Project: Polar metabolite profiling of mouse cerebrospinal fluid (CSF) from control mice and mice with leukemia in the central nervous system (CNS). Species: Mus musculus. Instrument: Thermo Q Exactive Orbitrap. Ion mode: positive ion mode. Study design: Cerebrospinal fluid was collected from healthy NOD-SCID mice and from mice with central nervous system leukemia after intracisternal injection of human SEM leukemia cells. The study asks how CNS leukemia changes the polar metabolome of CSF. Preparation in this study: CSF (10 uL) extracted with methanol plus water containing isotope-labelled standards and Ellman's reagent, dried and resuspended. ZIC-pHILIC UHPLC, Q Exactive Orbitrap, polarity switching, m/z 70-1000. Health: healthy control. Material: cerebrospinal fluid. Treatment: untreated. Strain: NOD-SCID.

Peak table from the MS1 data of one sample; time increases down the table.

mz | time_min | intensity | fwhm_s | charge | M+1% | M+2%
219.061 | 9.32 | 1.3e6 | 11 | - | - | -
112.039 | 9.32 | 1.1e6 | 21 | - | - | -
130.042 | 9.32 | 1.1e6 | 17 | - | - | -
147.055 | 9.32 | 6.3e5 | 16 | - | - | -
368.118 | 9.32 | 6.1e5 | 17 | - | - | -
147.090 | 9.32 | 5.9e5 | 13 | - | - | -
130.061 | 9.32 | 5.2e5 | 17 | - | - | -
450.181 | 9.32 | 4.6e5 | 11 | - | - | -
130.033 | 9.32 | 4.0e5 | 11 | - | - | -
183.040 | 9.32 | 3.9e5 | 8 | - | - | -
418.254 | 9.32 | 3.6e5 | 21 | - | - | -
378.074 | 9.32 | 3.1e5 | 13 | - | - | -
97.076 | 9.32 | 2.5e5 | 16 | - | - | -
190.118 | 9.34 | 1.5e6 | 16 | - | - | -
201.050 | 9.34 | 1.3e6 | 11 | - | - | -
304.113 | 9.34 | 9.2e5 | 17 | - | - | -
309.047 | 9.34 | 6.0e5 | 13 | - | - | -
111.044 | 9.37 | 1.2e6 | 11 | - | - | -
167.048 | 9.39 | 6.6e5 | 11 | - | - | -
100.087 | 9.39 | 3.2e5 | 24 | - | - | -
509.160 | 9.39 | 2.2e5 | 8 | - | - | -
130.046 | 9.42 | 2.1e6 | 5 | - | - | -
133.060 | 9.42 | 1.3e6 | 11 | - | - | -
147.030 | 9.42 | 7.6e5 | 11 | - | - | -
148.097 | 9.42 | 6.7e5 | 484 | - | - | -
187.071 | 9.42 | 5.3e5 | 30 | - | - | -
193.060 | 9.42 | 2.8e5 | 22 | - | - | -
177.039 | 9.42 | 2.7e5 | 8 | - | - | -
432.031 | 9.42 | 2.5e5 | 46 | - | - | -
234.075 | 9.42 | 2.3e5 | 10 | - | - | -
230.149 | 9.45 | 2.1e6 | 14 | 1 | 12 | -
170.044 | 9.45 | 9.6e5 | 24 | - | - | -
162.067 | 9.45 | 2.7e5 | 18 | - | - | -
261.144 | 9.47 | 2.5e6 | 13 | 1 | 12 | -
319.149 | 9.47 | 1.1e6 | 14 | - | - | -
191.102 | 9.47 | 8.7e5 | 29 | - | - | -
89.071 | 9.47 | 6.5e5 | 43 | - | - | -
162.083 | 9.47 | 3.2e5 | 11 | - | - | -
442.096 | 9.47 | 3.1e5 | 11 | - | - | -
124.063 | 9.47 | 2.3e5 | 21 | - | - | -
